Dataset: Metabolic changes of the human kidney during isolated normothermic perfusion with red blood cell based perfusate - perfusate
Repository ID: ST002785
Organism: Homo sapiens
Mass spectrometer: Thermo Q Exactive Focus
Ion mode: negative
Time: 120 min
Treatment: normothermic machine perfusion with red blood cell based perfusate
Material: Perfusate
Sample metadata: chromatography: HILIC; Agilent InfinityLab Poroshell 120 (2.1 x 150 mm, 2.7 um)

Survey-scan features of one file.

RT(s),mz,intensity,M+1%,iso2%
80,161.097,5.3e4,-,-
80,299.080,2.5e5,-,-
80,389.290,2.1e5,-,-
81,285.207,1.8e5,16,-
81,141.011,1.7e5,-,-
81,143.008,5.6e4,-,-
81,179.071,5.2e4,-,-
81,255.054,3.6e4,-,-
82,243.009,1.9e5,-,-
82,271.985,3.4e4,-,-
82,153.103,1.6e5,-,-
82,213.124,9.1e4,-,-
83,225.069,1.5e5,21,-
83,181.992,3.2e4,-,-
84,193.087,1.0e5,-,-
84,327.180,2.9e4,-,-
84,96.986,7.9e4,-,-
84,191.107,4.1e4,-,-
84,189.139,1.1e5,-,-
85,331.263,8.9e4,-,-
85,234.976,3.5e4,-,-
85,242.176,1.8e5,-,-
85,226.061,1.7e5,18,-
85,299.201,8.7e4,-,-
85,238.579,2.8e4,-,-
86,445.085,1.9e5,40,-
86,417.322,1.3e5,-,-
86,211.046,1.1e5,-,-
86,357.068,8.1e4,-,-
86,206.163,6.6e4,-,-
86,415.146,4.5e4,-,-
86,223.082,3.3e4,-,-
86,111.000,3.2e4,-,-
86,230.869,2.9e4,-,-
86,91.022,1.8e5,-,-
86,239.024,1.1e5,-,-
86,329.248,1.0e5,29,-
86,433.084,5.3e4,-,-
86,121.944,3.5e4,-,-
86,232.992,1.2e5,-,-
86,301.060,1.1e5,-,-
86,146.025,9.5e4,-,-
86,167.836,8.5e4,-,-
86,213.964,3.7e4,-,-
87,119.061,7.8e4,-,-
87,390.294,5.0e4,-,-
87,330.919,4.5e4,-,-
87,141.067,3.7e4,-,-
87,130.957,3.4e4,-,-
88,343.266,1.5e5,-,-
88,169.834,1.0e5,-,-
88,181.036,9.2e4,-,-
88,285.064,8.4e4,-,-
88,119.947,7.9e4,-,-
88,208.106,6.8e4,-,-
88,450.093,6.7e4,-,-
88,180.078,5.0e4,-,-
88,365.231,4.4e4,-,-
88,117.919,4.0e4,-,-
88,243.179,3.3e4,-,-
88,418.325,3.1e4,-,-
88,246.075,1.9e5,-,-
88,189.003,6.6e4,-,-
88,235.120,6.6e4,-,-
88,381.373,4.5e4,-,-
88,173.994,3.5e4,-,-
88,188.010,1.1e5,-,-
88,242.055,8.3e4,-,-
88,452.072,6.4e4,-,-
88,376.073,5.1e4,-,-
88,407.033,4.5e4,-,-
89,389.076,2.3e5,27,31
89,212.002,2.0e5,-,-
89,329.269,1.9e5,-,-
89,363.251,1.1e5,-,-
89,226.066,8.5e4,-,-
89,306.251,7.1e4,-,-
89,125.061,7.1e4,-,-
89,337.311,7.1e4,-,-
89,113.926,6.9e4,-,-
89,359.083,6.0e4,-,-
89,289.075,5.9e4,-,-
89,445.139,5.5e4,-,-
89,383.189,5.5e4,-,-
89,243.053,5.3e4,-,-
89,395.389,4.7e4,-,-
89,205.087,2.5e5,-,-
89,144.045,2.5e5,-,-
89,301.022,2.4e5,-,-
89,359.047,2.3e5,26,-
89,380.032,2.3e5,20,-
89,91.022,2.1e5,-,-
89,301.217,2.0e5,-,-
89,421.281,1.6e5,-,-
89,539.504,1.6e5,-,-
89,454.051,1.5e5,-,-
89,375.220,1.5e5,-,-
89,241.063,1.4e5,-,-
89,449.312,1.4e5,-,-
89,316.074,1.3e5,-,-
89,447.296,1.2e5,-,-
89,230.013,1.2e5,-,-
89,565.520,1.2e5,-,-
89,365.267,1.0e5,-,-
89,188.986,9.3e4,-,-
89,563.504,9.2e4,-,-
89,319.152,8.7e4,-,-
89,411.384,8.7e4,-,-
89,495.300,8.6e4,-,-
89,449.042,7.9e4,-,-
89,381.173,7.6e4,-,-
89,152.035,7.5e4,-,-
89,216.880,7.4e4,-,-
89,267.054,7.3e4,-,-
89,367.358,6.8e4,-,-
89,397.368,6.7e4,-,-
89,131.061,6.5e4,-,-
89,431.032,6.4e4,-,-
89,567.534,6.1e4,-,-
89,507.030,6.1e4,-,-
89,528.070,5.5e4,-,-
89,303.144,5.3e4,-,-
89,598.130,5.3e4,-,-
89,523.330,5.2e4,-,-
89,441.394,5.2e4,-,-
89,325.238,5.0e4,-,-
89,524.111,5.0e4,-,-
89,344.244,5.0e4,-,-
89,211.097,5.0e4,-,-
89,463.095,5.0e4,-,-
89,333.131,4.9e4,-,-
89,561.487,4.8e4,-,-
89,433.102,4.2e4,-,-
89,537.488,1.7e5,36,-
89,375.024,1.7e5,-,-
89,387.097,1.7e5,36,37
89,511.473,1.6e5,-,-
89,295.264,1.1e5,-,-
89,433.012,1.0e5,-,-
89,242.038,9.7e4,-,-
89,169.050,9.6e4,-,-
89,207.139,9.5e4,-,-
89,138.019,9.5e4,-,-
89,355.157,9.3e4,-,-
89,243.036,9.0e4,-,-
89,197.030,7.6e4,-,-
89,320.029,7.6e4,-,-
89,439.999,6.8e4,-,-
89,218.876,6.4e4,-,-
89,150.009,6.2e4,-,-
89,279.614,6.0e4,-,-
89,397.331,5.9e4,-,-
89,521.315,5.8e4,-,-
89,272.883,5.5e4,-,-
89,270.088,5.3e4,-,-
90,337.236,2.2e5,-,-
90,301.006,2.2e5,-,-
90,226.181,2.1e5,-,-
90,420.418,2.0e5,-,-
90,233.154,1.6e5,-,-
90,536.626,1.6e5,-,-
90,538.642,1.4e5,-,-
90,357.013,1.4e5,-,-
90,349.352,1.3e5,-,-
90,377.003,1.2e5,-,-
90,358.992,9.0e4,-,-
90,270.399,8.4e4,-,-
90,521.082,8.2e4,-,-
90,509.605,8.2e4,-,-
90,249.186,8.1e4,-,-
90,317.036,7.9e4,-,-
90,285.028,7.2e4,-,-
90,160.914,6.6e4,-,-
90,317.000,6.4e4,-,-
90,156.012,5.6e4,-,-
90,439.378,5.5e4,-,-
90,237.149,5.5e4,-,-
90,137.024,5.1e4,-,-
90,356.171,2.2e5,-,-
90,226.007,2.0e5,-,-
90,508.743,1.9e5,-,-
90,302.984,1.7e5,-,-
90,309.171,1.6e5,-,-
90,182.046,1.5e5,-,-
90,313.238,1.0e5,-,-
90,494.437,9.1e4,-,-
90,312.379,8.6e4,-,-
90,187.097,7.8e4,-,-
90,155.071,7.5e4,-,-
90,541.456,7.3e4,-,-
90,335.367,7.2e4,-,-
90,425.363,7.1e4,-,-
90,180.879,5.9e4,-,-
90,243.196,5.0e4,-,-
90,161.072,4.9e4,-,-
90,147.056,4.9e4,-,-
90,201.149,2.4e5,-,-
90,269.212,2.3e5,-,-
90,238.343,2.2e5,-,-
90,244.137,2.2e5,-,-
